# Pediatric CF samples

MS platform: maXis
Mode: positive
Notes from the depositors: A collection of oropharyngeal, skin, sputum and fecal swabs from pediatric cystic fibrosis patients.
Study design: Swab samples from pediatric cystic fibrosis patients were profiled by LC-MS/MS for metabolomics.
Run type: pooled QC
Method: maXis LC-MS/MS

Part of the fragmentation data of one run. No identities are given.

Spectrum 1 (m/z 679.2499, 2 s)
```
337.103, 35.7
338.103, 9.2
365.134, 100.0
366.138, 21.5
```

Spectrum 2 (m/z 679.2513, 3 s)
```
337.103, 38.1
338.110, 9.6
365.134, 100.0
366.138, 25.1
```

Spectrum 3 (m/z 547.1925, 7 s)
```
233.076, 13.2
337.103, 100.0
338.108, 20.8
339.109, 5.3
```

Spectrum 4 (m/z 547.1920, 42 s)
```
233.074, 12.2
337.102, 100.0
338.102, 21.4
339.105, 4.1
```

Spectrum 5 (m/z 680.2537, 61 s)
```
337.102, 49.9
338.106, 9.9
365.134, 100.0
366.138, 20.1
```

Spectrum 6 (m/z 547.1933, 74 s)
```
233.075, 22.8
337.102, 100.0
338.105, 11.8
```

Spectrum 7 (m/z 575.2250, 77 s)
```
149.048, 5.7
217.024, 5.0
232.039, 6.8
233.074, 10.3
261.105, 11.8
262.112, 9.8
292.978, 5.6
300.921, 5.4
318.124, 5.0
334.160, 5.2
337.105, 37.5
338.102, 11.2
365.070, 5.1
365.133, 100.0
366.136, 24.9
367.140, 5.9
473.896, 5.0
491.048, 5.4
```

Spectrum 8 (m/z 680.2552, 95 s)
```
337.102, 48.6
338.106, 11.6
365.135, 100.0
366.138, 23.8
```

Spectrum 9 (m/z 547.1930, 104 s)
```
233.073, 15.4
337.103, 100.0
338.109, 23.5
```

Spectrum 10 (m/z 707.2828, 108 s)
```
215.031, 7.0
365.136, 100.0
366.138, 26.1
398.802, 5.8
409.045, 5.5
411.052, 5.9
413.027, 11.2
445.946, 9.8
468.699, 6.5
476.563, 7.2
494.174, 6.2
511.957, 8.2
574.423, 5.4
580.957, 6.6
620.738, 5.7
629.083, 5.7
674.045, 5.0
690.485, 9.4
```

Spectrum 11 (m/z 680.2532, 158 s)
```
337.103, 59.9
338.102, 7.0
365.133, 100.0
366.140, 21.3
```

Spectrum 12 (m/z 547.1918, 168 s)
```
233.076, 16.0
337.103, 100.0
338.107, 19.5
```

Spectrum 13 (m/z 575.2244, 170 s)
```
163.069, 6.5
233.079, 7.8
234.073, 6.1
234.955, 5.3
261.106, 51.8
261.271, 8.2
262.107, 12.8
281.062, 5.4
337.106, 56.1
338.113, 11.1
365.132, 100.0
366.132, 21.6
366.191, 7.1
377.038, 5.3
387.127, 5.7
409.026, 6.5
414.808, 6.5
486.933, 7.6
```

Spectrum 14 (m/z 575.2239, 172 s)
```
89.056, 5.9
149.050, 4.2
159.018, 5.2
233.075, 12.2
261.106, 29.4
285.065, 4.2
337.101, 55.9
338.099, 9.6
365.135, 100.0
366.140, 14.8
433.004, 6.9
```

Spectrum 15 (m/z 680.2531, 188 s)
```
337.103, 44.5
338.109, 7.2
365.134, 100.0
366.136, 29.2
```

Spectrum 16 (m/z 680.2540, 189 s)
```
337.102, 42.1
338.104, 8.2
365.134, 100.0
366.137, 13.2
```

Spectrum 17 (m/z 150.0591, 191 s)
```
77.033, 4.6
93.066, 5.5
105.029, 100.0
106.032, 6.1
109.085, 8.3
133.013, 5.6
134.091, 11.0
135.099, 29.2
136.106, 10.0
```

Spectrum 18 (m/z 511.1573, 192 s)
```
169.011, 8.1
233.076, 100.0
234.078, 12.4
235.088, 12.0
241.041, 8.3
286.945, 7.3
301.037, 7.4
301.071, 88.8
301.214, 9.4
303.069, 8.3
317.028, 11.7
327.060, 8.9
329.100, 8.6
336.048, 9.7
336.072, 8.2
357.118, 7.6
408.121, 9.2
482.941, 9.0
```

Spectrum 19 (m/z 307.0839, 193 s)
```
95.058, 4.7
96.062, 4.7
120.040, 6.0
123.076, 7.3
124.082, 6.4
182.057, 36.7
184.003, 4.3
204.043, 5.8
210.051, 43.8
210.089, 27.0
238.084, 100.0
241.100, 6.7
282.074, 16.9
```

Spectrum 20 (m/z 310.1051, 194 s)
```
182.057, 54.9
183.057, 6.6
210.052, 43.0
210.087, 27.2
211.053, 5.6
211.090, 6.3
238.083, 100.0
239.088, 15.8
282.073, 11.9
310.104, 10.1
```

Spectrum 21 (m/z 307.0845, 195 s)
```
120.040, 4.7
182.057, 27.5
204.041, 4.5
210.052, 29.6
210.087, 18.8
238.082, 100.0
282.086, 4.5
```

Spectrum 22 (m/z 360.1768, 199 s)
```
105.029, 100.0
106.032, 6.9
163.072, 67.7
164.074, 5.6
178.999, 4.3
223.125, 4.0
238.082, 15.8
272.004, 4.3
277.203, 4.6
314.199, 6.0
351.008, 4.8
```

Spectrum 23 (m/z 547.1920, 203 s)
```
233.078, 10.2
337.102, 100.0
338.108, 21.6
339.112, 4.4
```

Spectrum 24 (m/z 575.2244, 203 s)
```
163.074, 5.5
164.923, 4.5
233.076, 11.3
259.085, 4.6
261.103, 22.2
282.037, 4.4
310.069, 4.6
337.101, 78.9
338.107, 9.2
365.135, 100.0
366.143, 27.0
400.841, 4.9
```

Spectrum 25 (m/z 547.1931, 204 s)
```
233.075, 11.3
337.103, 100.0
338.107, 17.5
```

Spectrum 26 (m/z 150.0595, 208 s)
```
77.041, 12.0
79.050, 10.1
93.055, 4.7
105.030, 100.0
114.959, 5.2
121.079, 5.1
135.099, 26.7
141.036, 5.6
```

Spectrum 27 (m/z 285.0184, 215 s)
```
80.046, 5.7
92.045, 31.9
108.040, 100.0
110.055, 6.4
130.013, 9.8
156.008, 12.5
```

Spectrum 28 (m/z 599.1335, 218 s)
```
92.043, 4.5
105.031, 5.4
108.038, 9.1
155.984, 9.3
156.007, 100.0
157.009, 9.7
163.070, 5.2
234.071, 5.6
265.107, 4.8
285.017, 59.9
286.018, 7.8
286.086, 5.0
287.017, 10.3
288.031, 5.1
337.101, 6.3
365.129, 14.1
446.968, 5.8
484.916, 5.2
```

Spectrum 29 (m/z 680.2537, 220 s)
```
337.102, 51.8
338.103, 11.9
365.134, 100.0
366.137, 22.7
```

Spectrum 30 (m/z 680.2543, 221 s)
```
337.102, 46.3
338.103, 8.1
365.134, 100.0
366.137, 21.2
```

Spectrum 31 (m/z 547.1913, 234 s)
```
233.074, 10.9
337.102, 100.0
338.107, 23.2
```

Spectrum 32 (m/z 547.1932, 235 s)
```
233.075, 12.2
337.103, 100.0
338.107, 13.1
```

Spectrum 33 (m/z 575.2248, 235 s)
```
261.105, 25.8
262.106, 8.2
263.119, 5.1
337.100, 58.1
338.109, 10.1
339.109, 4.2
365.135, 100.0
366.135, 19.9
367.139, 7.5
```

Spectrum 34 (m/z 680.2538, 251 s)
```
337.102, 39.6
338.107, 7.2
365.135, 100.0
366.136, 24.2
```

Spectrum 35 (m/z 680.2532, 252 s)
```
337.103, 42.4
338.106, 9.8
365.134, 100.0
366.139, 20.7
```

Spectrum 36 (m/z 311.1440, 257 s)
```
92.044, 13.8
105.029, 5.3
108.040, 43.6
109.047, 6.1
124.086, 4.6
141.049, 6.7
149.053, 4.4
154.057, 10.6
155.065, 5.8
156.006, 24.3
156.073, 100.0
173.052, 12.5
210.080, 4.0
218.020, 12.8
230.080, 7.1
236.034, 6.1
245.101, 18.2
246.100, 6.7
```

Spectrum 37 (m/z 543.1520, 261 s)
```
164.916, 9.8
182.924, 8.0
233.075, 26.5
305.098, 9.4
333.060, 98.6
337.100, 100.0
366.146, 8.6
385.039, 9.2
411.886, 10.2
417.081, 8.3
424.848, 10.5
434.073, 8.2
448.843, 7.7
454.934, 7.8
455.013, 11.7
504.772, 7.1
509.066, 9.1
513.310, 8.1
```

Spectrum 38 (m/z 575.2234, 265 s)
```
176.076, 5.0
198.017, 4.0
233.075, 16.6
234.081, 4.0
261.106, 16.1
262.112, 5.0
329.990, 4.0
337.103, 89.8
338.106, 21.1
365.132, 100.0
366.138, 23.5
367.106, 4.5
367.142, 5.5
```

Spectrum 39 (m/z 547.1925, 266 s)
```
233.073, 10.5
337.103, 100.0
338.107, 20.0
```

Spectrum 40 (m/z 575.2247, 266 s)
```
233.075, 8.3
261.106, 28.1
337.102, 75.6
338.104, 14.6
365.133, 100.0
366.144, 21.7
367.141, 5.3
517.144, 5.1
```

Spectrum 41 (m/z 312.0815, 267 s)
```
77.034, 6.7
81.039, 7.2
105.029, 100.0
105.059, 5.6
108.038, 13.8
110.052, 5.7
149.057, 51.7
156.009, 5.7
156.073, 24.4
160.987, 7.6
173.060, 10.5
173.131, 5.7
197.013, 7.6
215.020, 9.1
223.095, 5.1
233.035, 5.3
248.941, 5.4
285.062, 8.9
```

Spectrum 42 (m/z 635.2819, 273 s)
```
105.029, 7.9
226.901, 6.8
275.137, 7.2
296.153, 5.7
321.124, 5.9
321.163, 52.3
331.236, 5.9
337.102, 100.0
338.100, 8.7
364.966, 6.2
365.136, 11.0
366.132, 7.0
399.068, 5.6
407.057, 5.7
453.023, 6.7
477.406, 5.6
587.120, 7.3
633.297, 8.0
```

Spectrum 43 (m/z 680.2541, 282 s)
```
337.102, 52.0
338.105, 15.7
365.134, 100.0
366.138, 17.2
```

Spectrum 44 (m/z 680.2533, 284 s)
```
337.102, 46.9
338.105, 9.5
365.133, 100.0
366.136, 25.3
```

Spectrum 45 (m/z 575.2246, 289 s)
```
80.047, 4.5
133.082, 10.0
164.092, 4.9
221.140, 5.4
233.076, 4.2
261.105, 36.4
263.118, 5.9
263.160, 4.9
337.103, 56.0
338.107, 17.4
365.135, 100.0
366.135, 12.4
435.207, 4.1
560.315, 4.2
```

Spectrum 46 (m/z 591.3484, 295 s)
```
233.130, 16.8
278.188, 100.0
279.191, 21.1
```

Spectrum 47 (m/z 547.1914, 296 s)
```
233.072, 4.0
278.188, 15.0
337.103, 100.0
338.105, 14.1
```

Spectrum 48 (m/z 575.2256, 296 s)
```
89.056, 5.9
211.099, 5.8
233.079, 12.2
235.144, 5.4
261.106, 32.2
262.106, 8.0
278.181, 10.6
279.197, 5.5
337.102, 83.7
338.103, 15.1
359.039, 5.2
365.135, 100.0
366.142, 15.8
402.265, 5.2
457.059, 5.6
469.173, 4.9
480.993, 5.1
560.806, 6.8
```

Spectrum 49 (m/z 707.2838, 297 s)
```
80.049, 5.9
134.092, 5.5
164.918, 5.7
220.123, 5.3
234.092, 4.7
279.185, 8.1
283.137, 4.8
316.818, 5.1
316.840, 5.1
337.111, 12.5
365.134, 100.0
366.143, 16.6
367.159, 7.0
376.844, 5.8
525.355, 6.1
598.643, 5.1
611.235, 4.6
669.019, 5.1
```

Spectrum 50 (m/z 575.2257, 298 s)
```
133.128, 4.2
155.076, 5.4
233.078, 7.9
261.113, 25.8
263.159, 5.3
278.192, 9.0
305.151, 4.0
337.106, 51.2
338.107, 18.2
365.132, 100.0
366.137, 13.6
435.098, 4.0
481.170, 4.4
```

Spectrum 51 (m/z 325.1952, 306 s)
```
97.016, 9.4
105.029, 100.0
106.032, 21.5
107.079, 12.5
109.095, 16.2
118.034, 8.6
123.078, 17.0
149.058, 39.4
163.108, 10.1
179.009, 8.8
181.029, 9.8
199.037, 12.4
214.129, 10.9
215.014, 17.2
235.121, 8.6
247.083, 11.4
276.933, 9.9
325.196, 14.8
```

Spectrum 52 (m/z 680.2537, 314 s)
```
337.102, 43.7
338.105, 9.6
365.134, 100.0
366.137, 17.0
367.142, 4.1
```

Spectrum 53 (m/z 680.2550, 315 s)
```
337.102, 47.2
338.106, 10.2
365.134, 100.0
366.138, 21.7
```

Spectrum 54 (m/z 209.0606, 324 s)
```
84.952, 7.1
97.980, 5.4
105.029, 100.0
105.070, 4.7
106.033, 6.0
123.039, 5.2
124.069, 4.8
136.925, 4.1
149.056, 27.8
154.927, 6.0
181.028, 5.2
184.913, 4.5
197.057, 5.7
197.135, 4.9
199.018, 4.3
199.041, 17.8
200.049, 5.0
201.041, 5.6
```

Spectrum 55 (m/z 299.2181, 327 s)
```
184.109, 52.0
185.112, 6.7
212.103, 45.4
213.109, 4.2
268.094, 100.0
269.098, 14.6
286.103, 14.6
```

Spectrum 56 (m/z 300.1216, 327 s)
```
212.103, 5.2
268.094, 100.0
269.098, 19.9
286.104, 22.2
```

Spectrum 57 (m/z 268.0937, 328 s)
```
84.956, 5.2
105.022, 5.1
106.072, 5.0
118.898, 4.7
156.074, 21.5
160.992, 5.2
167.068, 11.2
171.966, 5.2
183.096, 4.9
184.109, 100.0
185.114, 5.2
186.113, 13.4
194.116, 4.7
212.104, 33.8
213.101, 12.3
214.114, 5.3
241.093, 4.8
268.092, 36.1
```

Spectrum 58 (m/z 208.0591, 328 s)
```
84.959, 13.3
105.028, 70.9
105.062, 16.8
110.016, 16.7
134.012, 22.0
135.963, 16.1
144.049, 15.8
149.057, 98.6
150.061, 34.8
160.984, 23.7
165.109, 15.4
178.998, 13.8
184.082, 14.3
184.112, 100.0
199.041, 66.0
200.046, 14.7
202.012, 19.9
203.960, 16.7
```

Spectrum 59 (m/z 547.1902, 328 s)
```
233.078, 12.1
322.102, 8.7
337.103, 100.0
338.104, 16.7
```

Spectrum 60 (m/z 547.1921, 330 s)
```
233.073, 22.6
337.103, 100.0
338.104, 25.0
339.113, 5.7
```

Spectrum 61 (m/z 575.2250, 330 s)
```
233.072, 7.3
261.111, 23.8
337.098, 39.6
338.110, 8.4
365.133, 100.0
366.137, 18.4
367.136, 6.2
```

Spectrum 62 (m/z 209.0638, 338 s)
```
105.029, 100.0
124.082, 7.2
130.902, 5.1
132.898, 6.0
137.029, 9.1
137.076, 6.3
149.057, 24.5
150.061, 13.4
168.945, 8.0
170.056, 9.8
178.996, 14.0
179.102, 6.9
181.037, 6.3
183.976, 5.9
185.109, 6.2
192.944, 7.0
194.124, 7.7
199.042, 15.0
```

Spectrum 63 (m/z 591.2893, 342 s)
```
102.064, 10.3
275.202, 4.5
277.176, 100.0
278.174, 14.9
279.179, 6.5
337.101, 50.0
365.132, 19.3
492.820, 4.6
511.273, 4.7
```

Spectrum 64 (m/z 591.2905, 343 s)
```
277.176, 100.0
278.176, 18.2
294.814, 4.2
337.104, 41.4
338.067, 4.5
338.109, 13.1
365.132, 4.5
450.242, 4.5
```

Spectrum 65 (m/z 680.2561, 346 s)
```
337.103, 49.0
338.103, 13.3
365.135, 100.0
366.138, 24.0
```

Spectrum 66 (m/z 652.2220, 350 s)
```
336.119, 75.2
337.103, 100.0
338.105, 22.0
```

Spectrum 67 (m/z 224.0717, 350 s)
```
97.985, 81.8
105.033, 52.9
107.056, 56.2
109.008, 62.8
137.008, 100.0
166.914, 56.2
178.944, 54.5
193.036, 52.1
193.136, 56.2
198.005, 60.4
212.114, 90.9
213.104, 75.2
215.037, 69.4
```

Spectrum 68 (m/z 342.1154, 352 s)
```
105.029, 8.9
163.071, 8.8
268.094, 100.0
269.098, 13.7
276.087, 5.9
286.104, 23.4
287.110, 4.7
294.098, 8.9
298.073, 8.0
305.078, 14.4
314.083, 40.2
316.083, 17.1
319.094, 25.0
328.100, 37.3
329.105, 6.9
333.110, 19.5
334.094, 22.7
342.114, 34.2
```

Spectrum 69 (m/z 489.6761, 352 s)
```
319.093, 4.7
328.099, 13.3
333.109, 49.9
334.112, 4.2
342.115, 100.0
343.118, 10.4
489.675, 35.2
```

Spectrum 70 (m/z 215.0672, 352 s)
```
77.030, 5.0
82.978, 7.3
105.025, 8.9
123.079, 5.2
132.078, 4.5
139.025, 7.9
155.068, 4.8
156.084, 4.8
161.030, 4.5
184.109, 70.1
185.116, 6.3
195.112, 4.5
197.011, 4.6
197.112, 8.0
199.059, 6.3
207.077, 6.4
212.102, 100.0
213.136, 4.9
```

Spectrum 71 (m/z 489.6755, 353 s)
```
319.094, 5.1
328.099, 14.8
333.109, 51.0
334.111, 4.4
342.115, 100.0
343.118, 9.7
489.675, 27.8
```

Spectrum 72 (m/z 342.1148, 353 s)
```
105.029, 8.1
163.071, 6.9
258.079, 4.7
268.094, 100.0
269.097, 17.2
276.090, 6.6
286.106, 21.5
294.099, 6.3
298.074, 6.3
305.079, 13.3
314.085, 28.0
316.082, 11.7
319.094, 23.6
328.098, 43.8
333.110, 19.0
334.093, 27.7
335.096, 5.0
342.114, 29.0
```

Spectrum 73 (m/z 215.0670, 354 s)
```
121.011, 5.7
128.058, 6.4
139.026, 7.2
143.066, 4.6
157.085, 4.2
168.078, 6.9
184.109, 63.6
185.108, 4.8
196.110, 5.0
212.104, 100.0
```

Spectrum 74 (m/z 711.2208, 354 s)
```
398.090, 54.2
399.093, 11.3
416.100, 100.0
417.103, 24.3
```
